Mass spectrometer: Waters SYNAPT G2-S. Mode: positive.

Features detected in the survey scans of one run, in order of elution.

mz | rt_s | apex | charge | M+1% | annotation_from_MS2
673.4140 | 528 | 2.2e4 | - | - |
685.4599 | 528 | 2.1e4 | - | - |
592.7021 | 528 | 2.1e4 | - | - |
654.4314 | 528 | 1.9e4 | - | - |
607.7110 | 528 | 1.4e4 | - | - |
780.5209 | 528 | 1.4e4 | - | - |
656.4098 | 528 | 7.6e3 | - | - |
652.3995 | 528 | 7.3e3 | 1 | 55 |
159.1384 | 528 | 7.3e3 | - | - |
813.5072 | 528 | 6.4e3 | - | - |
685.4253 | 528 | 4.9e3 | - | - |
700.4315 | 528 | 4.1e3 | - | - |
266.1784 | 528 | 3.1e3 | - | - |
215.1448 | 528 | 3.0e3 | - | - |
237.1577 | 528 | 2.8e3 | - | - |
496.3398 | 533 | 6.2e6 | 1 | 32 | LPC 16:0, C24H50NO7P [M+H]+
518.3212 | 533 | 8.4e5 | 1 | 23 | C24H50NNaO7P+
478.3287 | 533 | 1.9e5 | - | - |
184.0736 | 533 | 9.2e4 | - | - |
104.1076 | 533 | 7.0e4 | - | - |
643.4116 | 533 | 6.6e4 | - | - |
738.4718 | 533 | 3.8e4 | 1 | 40 |
640.9335 | 533 | 1.9e4 | - | - |
735.9926 | 533 | 1.6e4 | 2 | 79 |
833.5322 | 533 | 1.6e4 | - | - |
747.4596 | 533 | 4.2e3 | - | - |
599.3853 | 537 | 1.0e5 | 2 | 65 |
621.3985 | 537 | 8.7e4 | 2 | 61 |
694.4449 | 537 | 8.5e4 | 2 | 71 |
716.4585 | 537 | 5.9e4 | 2 | 80 |
526.3388 | 537 | 4.8e4 | - | - |
504.8269 | 537 | 2.8e4 | - | - |
691.9667 | 537 | 2.6e4 | 2 | 88 |
713.9798 | 537 | 2.3e4 | - | - |
317.2095 | 537 | 2.2e4 | - | - |
811.5177 | 537 | 2.2e4 | 2 | 84 |
724.4479 | 537 | 1.5e4 | 1 | 56 |
702.9352 | 537 | 1.2e4 | 2 | 67 |
641.3999 | 537 | 6.6e3 | - | - |
801.0383 | 537 | 6.5e3 | - | - |
675.4210 | 537 | 5.9e3 | - | - |
823.5536 | 537 | 4.3e3 | - | - |
522.3547 | 542 | 3.5e6 | 1 | 27 |
544.3364 | 542 | 4.3e5 | - | - | C26H52NO7P [M+Na]+
672.4326 | 542 | 6.6e4 | - | - |
577.3722 | 542 | 5.8e4 | - | - |
767.4920 | 542 | 3.6e4 | 2 | 72 |
669.9539 | 542 | 2.7e4 | - | - |
789.5054 | 542 | 2.5e4 | 2 | 88 |
680.4205 | 542 | 1.5e4 | - | - |
683.9632 | 542 | 1.4e4 | - | - |
765.0135 | 542 | 1.4e4 | 2 | 115 |
756.4936 | 542 | 7.6e3 | - | - |
595.7201 | 542 | 4.2e3 | - | - |
103.0759 | 542 | 2.9e3 | - | - |
628.4060 | 546 | 7.2e4 | 2 | 66 |
650.4189 | 546 | 6.9e4 | - | - |
723.4658 | 546 | 5.1e4 | 2 | 75 |
745.4789 | 546 | 4.1e4 | - | - |
625.9281 | 546 | 2.4e4 | - | - |
720.9878 | 546 | 1.8e4 | 2 | 82 |
636.3958 | 546 | 1.7e4 | - | - |
753.4674 | 546 | 1.3e4 | - | - |
731.4531 | 546 | 1.2e4 | - | - |
712.4711 | 546 | 9.5e3 | - | - |
631.3952 | 546 | 9.0e3 | - | - |
841.5410 | 546 | 7.4e3 | - | - |
593.3647 | 546 | 7.2e3 | - | - |
815.5108 | 550 | 8.1e4 | 1 | 44 |
701.4531 | 550 | 5.6e4 | 1 | 36 |
796.5114 | 550 | 2.3e4 | - | - |
698.9750 | 550 | 2.1e4 | - | - |
818.5244 | 550 | 1.6e4 | 2 | 87 |
709.4400 | 550 | 1.5e4 | - | - |
794.5316 | 550 | 9.0e3 | - | - |
634.4114 | 550 | 3.8e3 | - | - |
640.4101 | 555 | 5.5e5 | - | - |
727.4586 | 555 | 4.3e5 | 1 | 37 |
596.3839 | 555 | 2.4e5 | - | - |
722.5029 | 555 | 1.1e5 | - | - |
685.4386 | 555 | 9.0e4 | - | - |
771.4847 | 555 | 8.4e4 | 1 | 41 |
679.4401 | 555 | 3.6e4 | - | - |
766.5284 | 555 | 2.4e4 | 1 | 38 |
774.4987 | 555 | 2.0e4 | - | - |
662.4533 | 555 | 1.8e4 | - | - |
749.5009 | 555 | 1.1e4 | 1 | 53 |
687.4296 | 555 | 9.1e3 | 1 | 51 |
772.5241 | 555 | 5.8e3 | - | - |
763.5050 | 555 | 4.3e3 | - | - |
507.3288 | 559 | 1.2e6 | - | - |
551.3546 | 559 | 7.6e5 | 1 | 28 |
574.4302 | 559 | 1.6e5 | - | - |
567.3284 | 559 | 1.3e5 | - | - |
546.3991 | 559 | 1.3e5 | - | - |
657.4277 | 559 | 3.6e4 | - | - |
730.4729 | 559 | 2.9e4 | - | - |
752.4858 | 559 | 2.3e4 | 2 | 73 |
825.5294 | 559 | 1.5e4 | - | - |
764.5202 | 559 | 1.3e4 | - | - |
654.9476 | 559 | 1.3e4 | - | - |
665.4144 | 559 | 1.0e4 | - | - |
133.0865 | 559 | 1.0e4 | - | - |
847.5445 | 559 | 9.5e3 | - | - |
177.1126 | 559 | 6.2e3 | - | - |
701.5573 | 559 | 4.6e3 | - | - |
184.0736 | 564 | 6.1e4 | - | - |
741.4738 | 564 | 4.3e4 | - | - |
708.4598 | 564 | 2.9e4 | - | - |
786.5004 | 564 | 1.7e4 | - | - |
698.4518 | 564 | 1.6e4 | - | - |
803.5166 | 564 | 1.4e4 | - | - |
705.9824 | 564 | 1.1e4 | - | - |
738.4618 | 564 | 1.1e4 | 2 | 57 |
621.3893 | 564 | 9.0e3 | - | - |
681.4312 | 564 | 7.5e3 | - | - |
828.5486 | 564 | 5.6e3 | - | - |
732.4799 | 564 | 4.9e3 | - | - |
670.4231 | 564 | 4.1e3 | - | - |
782.5677 | 567 | 4.7e5 | 1 | 44 |
786.5987 | 567 | 9.2e4 | 1 | 43 | PC 36:2, C44H84NO8P [M+H]+
808.5821 | 567 | 8.3e4 | 1 | 47 |
686.4461 | 567 | 2.7e4 | - | - |
566.3731 | 567 | 2.4e4 | - | - |
395.3670 | 567 | 2.1e4 | - | - |
761.5837 | 567 | 2.1e4 | 1 | 35 |
759.4926 | 567 | 2.0e4 | 1 | 35 |
781.5025 | 567 | 2.0e4 | - | - |
664.4336 | 567 | 1.9e4 | - | - |
829.5322 | 567 | 1.4e4 | 1 | 52 |
716.4514 | 567 | 9.8e3 | - | - |
689.4338 | 567 | 9.4e3 | - | - |
698.4435 | 567 | 8.5e3 | - | - |
790.4964 | 567 | 8.4e3 | 1 | 58 |
787.5139 | 567 | 7.0e3 | - | - |
695.4250 | 567 | 6.7e3 | - | - |
827.5409 | 567 | 6.3e3 | - | - |
726.4629 | 567 | 6.1e3 | - | - |
676.4264 | 567 | 5.6e3 | - | - |
725.4696 | 567 | 5.3e3 | - | - |
744.5522 | 567 | 4.9e3 | - | - |
815.5019 | 567 | 4.9e3 | - | - |
756.5495 | 567 | 4.7e3 | - | - |
770.5673 | 567 | 4.2e3 | - | - |
649.4202 | 567 | 4.1e3 | - | - |
775.5117 | 567 | 4.1e3 | - | - |
147.1021 | 567 | 3.8e3 | - | - |
524.3707 | 572 | 3.2e6 | 1 | 27 | LPC 18:0, C26H54NO7P [M+H]+
546.3526 | 572 | 5.3e5 | - | - | LPC 18:0, C26H54NO7P [M+Na]+
813.6824 | 572 | 2.1e4 | 1 | 66 |
737.4787 | 572 | 1.8e4 | - | - |
787.6671 | 572 | 1.5e4 | 1 | 59 |
812.6141 | 572 | 1.4e4 | 1 | 52 |
815.6959 | 572 | 1.2e4 | 1 | 68 |
808.5305 | 572 | 1.2e4 | - | - |
832.5350 | 572 | 1.0e4 | - | - |
814.5188 | 572 | 9.5e3 | 1 | 52 |
792.5116 | 572 | 6.9e3 | - | - |
809.5237 | 572 | 6.7e3 | - | - |
784.5038 | 572 | 6.4e3 | - | - |
761.4712 | 572 | 6.4e3 | - | - |
839.5358 | 572 | 6.3e3 | - | - |
785.6520 | 572 | 6.0e3 | - | - |
838.5314 | 572 | 5.4e3 | - | - |
780.5048 | 572 | 5.1e3 | - | - |
769.5042 | 572 | 4.6e3 | - | - |
843.5403 | 572 | 4.4e3 | - | - |
838.5527 | 572 | 3.8e3 | - | - |
715.4670 | 576 | 1.5e4 | 1 | 34 |
766.4967 | 576 | 1.3e4 | - | - |
810.5280 | 576 | 1.3e4 | 2 | 65 |
788.5114 | 576 | 1.2e4 | 2 | 55 |
748.4774 | 576 | 1.1e4 | 1 | 56 |
753.4747 | 576 | 1.0e4 | 1 | 57 |
797.4953 | 576 | 1.0e4 | - | - |
722.4610 | 576 | 1.0e4 | - | - |
768.4747 | 576 | 1.0e4 | - | - |
717.4506 | 576 | 9.8e3 | 1 | 72 |
787.5006 | 576 | 9.8e3 | - | - |
820.5827 | 576 | 9.7e3 | 1 | 52 |
826.5213 | 576 | 9.6e3 | - | - |
778.4927 | 576 | 9.5e3 | 1 | 80 |
770.4928 | 576 | 9.3e3 | - | - |
801.5134 | 576 | 9.1e3 | - | - |
751.4884 | 576 | 8.9e3 | - | - |
743.4752 | 576 | 8.2e3 | - | - |
691.4351 | 576 | 7.7e3 | - | - |
844.5279 | 576 | 7.6e3 | 1 | 71 |
775.4956 | 576 | 7.6e3 | - | - |
673.4273 | 576 | 7.5e3 | - | - |
762.4706 | 576 | 7.4e3 | 1 | 62 |
744.4697 | 576 | 7.4e3 | - | - |
713.4558 | 576 | 7.3e3 | 1 | 70 |
835.6645 | 576 | 7.1e3 | - | - |
776.4837 | 576 | 7.0e3 | - | - |
740.4740 | 576 | 7.0e3 | - | - |
819.5171 | 576 | 6.8e3 | - | - |
705.4454 | 576 | 6.8e3 | - | - |
650.4103 | 576 | 6.8e3 | - | - |
769.4933 | 576 | 6.7e3 | - | - |
720.4567 | 576 | 6.7e3 | - | - |
756.4757 | 576 | 6.6e3 | - | - |
777.4834 | 576 | 6.6e3 | - | - |
678.4374 | 576 | 6.3e3 | - | - |
682.4367 | 576 | 6.2e3 | - | - |
804.5020 | 576 | 6.0e3 | - | - |
834.5385 | 576 | 5.8e3 | 1 | 73 |
707.4574 | 576 | 5.8e3 | 2 | 66 |
700.4442 | 576 | 5.6e3 | - | - |
811.4996 | 576 | 5.5e3 | - | - |
759.4704 | 576 | 5.3e3 | - | - |
783.4783 | 576 | 5.2e3 | - | - |
755.4937 | 576 | 5.1e3 | - | - |
793.4936 | 576 | 4.9e3 | - | - |
807.5060 | 576 | 4.7e3 | - | - |
776.5085 | 576 | 4.7e3 | - | - |
839.5534 | 576 | 4.6e3 | - | - |
808.5042 | 576 | 4.6e3 | - | - |
701.9406 | 576 | 4.4e3 | - | - |
685.4263 | 576 | 4.3e3 | - | - |
726.4755 | 576 | 4.3e3 | - | - |
783.3077 | 576 | 4.2e3 | - | - |
703.4574 | 576 | 4.2e3 | - | - |
802.5004 | 576 | 4.1e3 | - | - |
819.0183 | 576 | 4.0e3 | - | - |
829.5544 | 576 | 3.9e3 | - | - |
804.5497 | 580 | 1.7e5 | 1 | 45 |
820.5239 | 580 | 4.9e4 | 1 | 60 |
846.5401 | 580 | 1.2e4 | - | - |
824.5475 | 580 | 1.2e4 | - | - |
758.4876 | 580 | 1.1e4 | - | - |
711.4502 | 580 | 1.1e4 | - | - |
799.5016 | 580 | 1.0e4 | - | - |
761.4843 | 580 | 9.0e3 | 1 | 43 |
795.5143 | 580 | 8.8e3 | - | - |
813.5250 | 580 | 8.7e3 | - | - |
733.4562 | 580 | 8.5e3 | 1 | 60 |
806.5148 | 580 | 8.3e3 | - | - |
702.4419 | 580 | 8.1e3 | - | - |
842.5548 | 580 | 7.7e3 | 1 | 53 |
764.4827 | 580 | 7.6e3 | - | - |
712.4445 | 580 | 7.5e3 | - | - |
812.5026 | 580 | 7.3e3 | - | - |
841.5224 | 580 | 7.0e3 | - | - |
732.4590 | 580 | 7.0e3 | - | - |
721.4612 | 580 | 6.9e3 | - | - |
719.4656 | 580 | 6.7e3 | - | - |
674.4220 | 580 | 6.6e3 | - | - |
747.4693 | 580 | 6.5e3 | - | - |
844.5373 | 580 | 6.3e3 | 1 | 85 |
765.4741 | 580 | 6.1e3 | - | - |
774.4853 | 580 | 5.9e3 | - | - |
834.5229 | 580 | 5.7e3 | - | - |
744.4925 | 580 | 5.2e3 | - | - |
773.9998 | 580 | 5.1e3 | - | - |
835.6002 | 580 | 4.7e3 | - | - |
170.0969 | 580 | 4.4e3 | - | - |
736.4822 | 580 | 4.3e3 | - | - |
675.4346 | 580 | 4.0e3 | - | - |
801.4962 | 580 | 3.6e3 | - | - |
810.5135 | 585 | 5.6e3 | - | - |
747.4846 | 585 | 5.3e3 | - | - |
705.4533 | 585 | 5.3e3 | - | - |
782.4840 | 585 | 5.0e3 | - | - |
772.5043 | 585 | 4.9e3 | - | - |
803.5303 | 585 | 4.5e3 | - | - |
369.3516 | 589 | 6.7e4 | 1 | 27 |
830.5630 | 589 | 2.3e4 | 1 | 59 |
792.5884 | 589 | 1.1e4 | - | - |
770.5060 | 589 | 6.4e3 | - | - |
818.6023 | 589 | 6.0e3 | - | - |
784.5824 | 594 | 1.0e5 | 1 | 42 |
806.5634 | 594 | 6.2e4 | 1 | 47 |
732.5528 | 594 | 2.3e4 | 1 | 46 |
754.5347 | 594 | 1.6e4 | - | - |
758.5686 | 597 | 9.1e5 | 1 | 43 | C42H81NO8P+
817.5287 | 597 | 3.5e3 | - | - |
780.4897 | 597 | 3.0e3 | - | - |
758.6946 | 602 | 4.0e3 | - | - |
771.5164 | 602 | 3.3e3 | - | - |
758.6109 | 602 | 2.6e3 | - | - |
758.9902 | 602 | 2.4e3 | - | - |
816.5445 | 602 | 2.2e3 | - | - |
816.7165 | 602 | 2.2e3 | - | - |
781.0513 | 606 | 1.1e4 | - | - |
825.5354 | 606 | 4.9e3 | - | - |
805.5059 | 606 | 2.8e3 | - | - |
786.5116 | 610 | 6.3e3 | - | - |
849.5430 | 610 | 6.1e3 | - | - |
800.5198 | 610 | 4.7e3 | - | - |
711.4632 | 610 | 3.6e3 | - | - |
842.5357 | 610 | 3.4e3 | - | - |
821.0313 | 610 | 3.2e3 | 2 | 90 |
772.5133 | 610 | 3.0e3 | - | - |
690.4391 | 610 | 3.0e3 | - | - |
749.4893 | 610 | 2.6e3 | - | - |
780.5506 | 614 | 1.3e6 | 1 | 43 | C42H80NNaO8P+
796.5238 | 614 | 2.3e5 | 1 | 43 |
721.4765 | 614 | 2.9e4 | 1 | 41 |
848.5399 | 614 | 1.1e4 | 1 | 43 |
703.5735 | 614 | 9.2e3 | 1 | 42 |
737.4526 | 614 | 7.7e3 | - | - |
725.5563 | 614 | 6.9e3 | - | - |
811.6014 | 614 | 3.6e3 | - | - |
761.2824 | 618 | 2.0e3 | - | - |
778.5035 | 623 | 5.9e3 | - | - |
767.4776 | 623 | 4.0e3 | - | - |
830.5472 | 623 | 3.8e3 | - | - |
805.5332 | 623 | 3.7e3 | - | - |
782.4861 | 623 | 3.6e3 | - | - |
719.4578 | 623 | 3.5e3 | - | - |
790.1032 | 623 | 3.4e3 | - | - |
768.3004 | 623 | 3.4e3 | - | - |
718.6182 | 623 | 3.2e3 | - | - |
782.5097 | 623 | 3.0e3 | - | - |
758.0791 | 623 | 2.9e3 | - | - |
829.5210 | 623 | 2.9e3 | - | - |
798.9107 | 623 | 2.7e3 | - | - |
746.4690 | 623 | 2.7e3 | - | - |
742.4760 | 623 | 2.7e3 | - | - |
727.4827 | 623 | 2.7e3 | - | - |
810.0280 | 623 | 2.4e3 | - | - |
760.0972 | 623 | 2.3e3 | - | - |
817.7071 | 623 | 2.2e3 | - | - |
820.5374 | 627 | 3.4e3 | - | - |
760.6897 | 627 | 3.0e3 | - | - |
748.4709 | 627 | 2.7e3 | - | - |
714.4453 | 627 | 2.1e3 | - | - |
310.3107 | 631 | 4.8e5 | - | - |
771.5003 | 631 | 6.9e3 | - | - |
791.5151 | 631 | 6.6e3 | - | - |
756.4847 | 631 | 6.1e3 | 1 | 61 |
743.4726 | 631 | 5.7e3 | - | - |
733.4745 | 631 | 4.7e3 | - | - |
828.5343 | 631 | 4.7e3 | - | - |
761.4798 | 631 | 4.7e3 | - | - |
769.4943 | 631 | 4.1e3 | - | - |
770.4848 | 631 | 3.7e3 | - | - |
678.4350 | 631 | 3.6e3 | - | - |
819.5179 | 631 | 3.6e3 | - | - |
768.5003 | 631 | 3.5e3 | - | - |
736.9757 | 631 | 3.5e3 | - | - |
760.3021 | 631 | 3.5e3 | - | - |
812.5253 | 631 | 3.4e3 | - | - |
846.5543 | 631 | 3.4e3 | - | - |
709.4721 | 631 | 3.4e3 | - | - |
772.2978 | 631 | 3.3e3 | - | - |
717.4546 | 631 | 3.3e3 | - | - |
794.5299 | 631 | 3.3e3 | - | - |
800.5028 | 631 | 3.3e3 | - | - |
703.4404 | 631 | 3.3e3 | - | - |
775.4844 | 631 | 3.2e3 | - | - |
814.5081 | 631 | 3.2e3 | - | - |
801.7109 | 631 | 3.0e3 | - | - |
750.4664 | 631 | 3.0e3 | - | - |
759.4971 | 631 | 3.0e3 | - | - |
692.4475 | 631 | 2.9e3 | - | - |
746.2778 | 631 | 2.9e3 | - | - |
817.5128 | 631 | 2.8e3 | - | - |
742.2948 | 631 | 2.7e3 | - | - |
792.3167 | 631 | 2.5e3 | - | - |
706.4681 | 631 | 2.5e3 | - | - |
818.5599 | 631 | 2.5e3 | - | - |
817.0285 | 631 | 2.5e3 | 2 | 115 |
781.0034 | 631 | 2.4e3 | - | - |
751.8821 | 631 | 2.4e3 | - | - |
814.7017 | 631 | 2.4e3 | - | - |
735.6635 | 631 | 2.4e3 | - | - |
775.2952 | 631 | 2.4e3 | - | - |
835.3022 | 631 | 2.2e3 | - | - |
829.0319 | 631 | 2.1e3 | - | - |
780.7046 | 631 | 2.1e3 | - | - |
674.4261 | 631 | 2.1e3 | - | - |
763.4891 | 635 | 5.5e3 | - | - |
697.4437 | 635 | 5.1e3 | - | - |
783.5004 | 635 | 4.7e3 | - | - |
795.5102 | 635 | 4.4e3 | - | - |
727.4705 | 635 | 4.3e3 | - | - |
809.5286 | 635 | 4.1e3 | - | - |
753.4895 | 635 | 4.0e3 | 1 | 65 |
801.5181 | 635 | 4.0e3 | - | - |
818.5239 | 635 | 4.0e3 | - | - |
706.4474 | 635 | 3.3e3 | - | - |
826.5309 | 635 | 3.3e3 | - | - |
711.5087 | 635 | 3.3e3 | - | - |
685.4496 | 635 | 3.0e3 | - | - |
755.0860 | 635 | 2.7e3 | - | - |
664.4230 | 635 | 2.7e3 | - | - |
774.3128 | 635 | 2.6e3 | - | - |
796.5835 | 635 | 2.6e3 | - | - |
734.6640 | 635 | 2.6e3 | - | - |
745.4914 | 635 | 2.5e3 | - | - |
835.5169 | 635 | 2.5e3 | - | - |
701.4570 | 635 | 2.4e3 | - | - |
741.6568 | 635 | 2.3e3 | - | - |
725.4614 | 639 | 5.0e3 | - | - |
755.4796 | 639 | 4.9e3 | - | - |
807.5194 | 639 | 4.4e3 | - | - |
789.5095 | 639 | 4.2e3 | - | - |
729.4670 | 639 | 3.6e3 | - | - |
